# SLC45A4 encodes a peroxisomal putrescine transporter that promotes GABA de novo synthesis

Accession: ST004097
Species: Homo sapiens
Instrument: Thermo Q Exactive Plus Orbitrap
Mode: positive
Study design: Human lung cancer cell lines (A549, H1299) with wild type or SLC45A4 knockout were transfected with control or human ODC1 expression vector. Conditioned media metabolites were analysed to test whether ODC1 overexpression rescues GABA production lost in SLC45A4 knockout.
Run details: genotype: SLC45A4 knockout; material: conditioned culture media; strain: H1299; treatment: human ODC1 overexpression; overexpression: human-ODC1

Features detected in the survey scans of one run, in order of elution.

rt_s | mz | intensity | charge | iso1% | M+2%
500 | 584.858 | 4.8e4 | - | - | -
501 | 220.044 | 5.3e4 | - | - | -
501 | 606.370 | 8.3e4 | - | - | -
502 | 584.357 | 7.2e4 | - | - | -
502 | 473.302 | 4.7e4 | - | - | -
502 | 203.934 | 1.1e5 | - | - | -
502 | 562.344 | 8.1e4 | - | - | -
502 | 178.023 | 6.7e4 | - | - | -
503 | 177.038 | 9.2e4 | - | - | -
503 | 205.033 | 6.9e4 | - | - | -
503 | 429.275 | 4.4e4 | - | - | -
504 | 197.968 | 4.7e4 | - | - | -
504 | 323.197 | 4.4e4 | - | - | -
504 | 395.239 | 4.3e4 | - | - | -
504 | 309.218 | 4.9e4 | - | - | -
505 | 119.086 | 4.4e4 | - | - | -
506 | 275.110 | 5.3e4 | - | - | -
506 | 222.149 | 4.3e4 | - | - | -
506 | 319.040 | 1.0e5 | - | - | -
506 | 178.059 | 4.9e4 | - | - | -
506 | 496.304 | 4.5e4 | - | - | -
509 | 322.213 | 5.2e4 | - | - | -
509 | 370.244 | 4.8e4 | - | - | -
510 | 119.086 | 4.8e4 | - | - | -
513 | 163.907 | 4.4e4 | - | - | -
514 | 111.056 | 2.4e5 | - | - | -
514 | 186.996 | 6.3e4 | - | - | -
515 | 446.260 | 4.7e4 | - | - | -
515 | 159.970 | 4.4e4 | - | - | -
515 | 158.137 | 2.1e5 | - | - | -
516 | 222.005 | 1.6e5 | - | - | -
516 | 280.954 | 9.0e4 | - | - | -
517 | 239.978 | 5.6e4 | - | - | -
518 | 200.034 | 5.2e4 | - | - | -
519 | 262.982 | 9.4e4 | - | - | -
519 | 144.928 | 6.9e4 | - | - | -
519 | 610.933 | 4.4e4 | - | - | -
521 | 180.979 | 5.4e4 | - | - | -
521 | 119.086 | 4.5e4 | - | - | -
522 | 217.106 | 1.1e5 | - | - | -
523 | 206.078 | 5.0e4 | - | - | -
523 | 610.933 | 5.2e4 | - | - | -
523 | 117.030 | 4.4e4 | - | - | -
523 | 289.162 | 4.7e4 | - | - | -
524 | 182.139 | 4.3e4 | - | - | -
525 | 171.077 | 6.3e4 | - | - | -
525 | 87.067 | 5.8e4 | - | - | -
525 | 123.085 | 4.2e4 | - | - | -
526 | 241.050 | 2.0e5 | - | - | -
526 | 265.177 | 1.4e5 | - | - | -
526 | 361.060 | 8.0e4 | - | - | -
526 | 166.052 | 5.3e4 | - | - | -
526 | 180.049 | 4.9e4 | - | - | -
526 | 401.207 | 1.6e5 | 1 | 27 | -
526 | 214.006 | 1.5e5 | - | - | -
526 | 110.072 | 1.0e5 | - | - | -
526 | 140.057 | 5.3e4 | - | - | -
526 | 227.034 | 4.9e4 | - | - | -
526 | 196.155 | 4.4e4 | - | - | -
526 | 268.011 | 4.4e4 | - | - | -
527 | 313.932 | 1.1e5 | - | - | -
527 | 291.950 | 9.8e4 | - | - | -
527 | 285.983 | 4.7e4 | - | - | -
527 | 207.999 | 4.5e4 | - | - | -
527 | 120.102 | 4.3e4 | - | - | -
528 | 111.017 | 5.9e4 | - | - | -
528 | 481.317 | 5.4e4 | - | - | -
528 | 117.066 | 5.3e4 | - | - | -
528 | 157.080 | 5.3e4 | - | - | -
529 | 203.223 | 1.4e5 | - | - | -
530 | 217.106 | 1.1e5 | - | - | -
530 | 404.250 | 4.6e4 | - | - | -
530 | 540.331 | 4.3e4 | - | - | -
530 | 127.123 | 4.4e4 | - | - | -
531 | 146.165 | 1.4e5 | - | - | -
531 | 150.113 | 4.4e4 | - | - | -
533 | 178.881 | 4.3e4 | - | - | -
534 | 241.148 | 4.4e4 | - | - | -
535 | 119.086 | 4.3e4 | - | - | -
535 | 199.991 | 4.5e4 | - | - | -
536 | 178.009 | 1.5e5 | - | - | -
537 | 76.076 | 4.3e4 | - | - | -
538 | 134.118 | 5.2e4 | - | - | -
539 | 591.938 | 1.0e5 | - | - | -
539 | 574.912 | 6.1e4 | - | - | -
541 | 610.932 | 5.4e4 | - | - | -
541 | 204.994 | 4.6e4 | - | - | -
542 | 184.046 | 4.9e4 | - | - | -
543 | 186.953 | 4.7e4 | - | - | -
544 | 355.012 | 6.3e4 | - | - | -
545 | 225.073 | 7.1e4 | - | - | -
546 | 200.023 | 2.4e5 | - | - | -
546 | 610.932 | 4.9e4 | - | - | -
546 | 372.260 | 4.3e4 | - | - | -
546 | 93.022 | 4.7e4 | - | - | -
546 | 199.039 | 4.3e4 | - | - | -
547 | 100.051 | 6.6e4 | - | - | -
547 | 116.090 | 5.1e4 | - | - | -
548 | 111.067 | 6.0e4 | - | - | -
550 | 119.086 | 4.6e4 | - | - | -
550 | 167.049 | 5.8e4 | - | - | -
550 | 75.101 | 4.8e4 | - | - | -
551 | 591.938 | 7.5e4 | - | - | -
552 | 574.911 | 4.4e4 | - | - | -
553 | 481.317 | 4.7e4 | - | - | -
553 | 267.144 | 4.6e4 | - | - | -
553 | 119.086 | 4.6e4 | - | - | -
554 | 184.889 | 9.8e4 | - | - | -
559 | 189.074 | 1.7e5 | - | - | -
559 | 584.357 | 4.4e4 | - | - | -
559 | 89.054 | 4.8e4 | - | - | -
560 | 338.108 | 5.3e4 | - | - | -
560 | 591.938 | 5.0e4 | - | - | -
562 | 404.250 | 4.4e4 | - | - | -
562 | 259.105 | 4.2e4 | - | - | -
563 | 187.058 | 1.9e5 | - | - | -
563 | 250.025 | 7.6e4 | - | - | -
564 | 342.177 | 4.8e4 | - | - | -
564 | 284.134 | 4.8e4 | - | - | -
565 | 199.999 | 1.0e5 | - | - | -
565 | 262.113 | 4.4e4 | - | - | -
565 | 85.040 | 5.6e4 | - | - | -
567 | 337.105 | 2.5e5 | - | - | -
567 | 327.142 | 1.3e5 | - | - | -
567 | 278.132 | 4.8e4 | - | - | -
567 | 123.085 | 5.7e4 | - | - | -
567 | 158.067 | 4.9e4 | - | - | -
567 | 155.076 | 4.9e4 | - | - | -
567 | 226.034 | 6.7e4 | - | - | -
567 | 254.980 | 4.6e4 | - | - | -
567 | 540.331 | 4.4e4 | - | - | -
568 | 385.210 | 5.4e4 | - | - | -
568 | 76.076 | 4.3e4 | - | - | -
568 | 84.056 | 6.8e4 | - | - | -
569 | 160.097 | 5.4e4 | - | - | -
569 | 157.080 | 4.8e4 | - | - | -
569 | 298.150 | 5.9e4 | - | - | -
569 | 271.079 | 5.2e4 | - | - | -
569 | 298.053 | 5.1e4 | - | - | -
569 | 245.063 | 5.4e4 | - | - | -
569 | 201.037 | 4.9e4 | - | - | -
569 | 139.087 | 4.4e4 | - | - | -
569 | 178.073 | 4.2e4 | - | - | -
570 | 108.056 | 6.9e4 | - | - | -
570 | 143.082 | 4.6e4 | - | - | -
570 | 344.207 | 4.4e4 | - | - | -
570 | 164.921 | 2.4e5 | - | - | -
571 | 183.077 | 5.0e4 | - | - | -
571 | 99.045 | 5.0e4 | - | - | -
571 | 140.986 | 4.7e4 | - | - | -
571 | 406.280 | 1.9e5 | - | - | -
571 | 371.316 | 1.2e5 | - | - | -
571 | 206.139 | 1.2e5 | - | - | -
571 | 259.154 | 9.5e4 | - | - | -
571 | 194.154 | 6.7e4 | - | - | -
571 | 158.056 | 6.1e4 | - | - | -
571 | 278.212 | 5.3e4 | - | - | -
571 | 228.123 | 4.9e4 | - | - | -
571 | 380.255 | 4.8e4 | - | - | -
571 | 388.212 | 4.6e4 | - | - | -
571 | 296.171 | 4.5e4 | - | - | -
571 | 384.795 | 4.4e4 | - | - | -
572 | 240.108 | 8.3e4 | - | - | -
572 | 164.092 | 4.8e4 | - | - | -
572 | 323.197 | 4.6e4 | - | - | -
572 | 302.197 | 4.5e4 | - | - | -
572 | 198.062 | 4.3e4 | - | - | -
572 | 222.062 | 1.1e5 | - | - | -
572 | 278.132 | 4.9e4 | - | - | -
572 | 222.149 | 4.9e4 | - | - | -
572 | 244.227 | 4.4e4 | - | - | -
572 | 278.862 | 1.3e5 | - | - | -
572 | 399.250 | 9.1e4 | - | - | -
572 | 344.158 | 9.1e4 | - | - | -
572 | 419.316 | 8.5e4 | - | - | -
572 | 164.079 | 6.2e4 | - | - | -
572 | 128.071 | 5.7e4 | - | - | -
572 | 157.050 | 5.5e4 | - | - | -
572 | 101.060 | 5.4e4 | - | - | -
572 | 227.176 | 4.8e4 | - | - | -
572 | 199.046 | 4.3e4 | - | - | -
573 | 117.103 | 2.2e5 | - | - | -
573 | 183.052 | 1.5e5 | - | - | -
573 | 388.342 | 9.7e4 | - | - | -
573 | 437.815 | 7.4e4 | - | - | -
573 | 226.144 | 7.3e4 | - | - | -
573 | 284.186 | 6.0e4 | - | - | -
573 | 272.259 | 5.4e4 | - | - | -
573 | 167.107 | 4.8e4 | - | - | -
573 | 442.770 | 6.2e4 | - | - | -
573 | 184.097 | 4.9e4 | - | - | -
573 | 210.097 | 4.7e4 | - | - | -
573 | 185.019 | 4.5e4 | - | - | -
573 | 315.123 | 1.6e5 | - | - | -
573 | 252.977 | 1.5e5 | - | - | -
573 | 184.036 | 1.5e5 | - | - | -
573 | 240.906 | 9.4e4 | - | - | -
573 | 277.974 | 8.0e4 | - | - | -
573 | 432.860 | 7.9e4 | - | - | -
573 | 165.076 | 7.4e4 | - | - | -
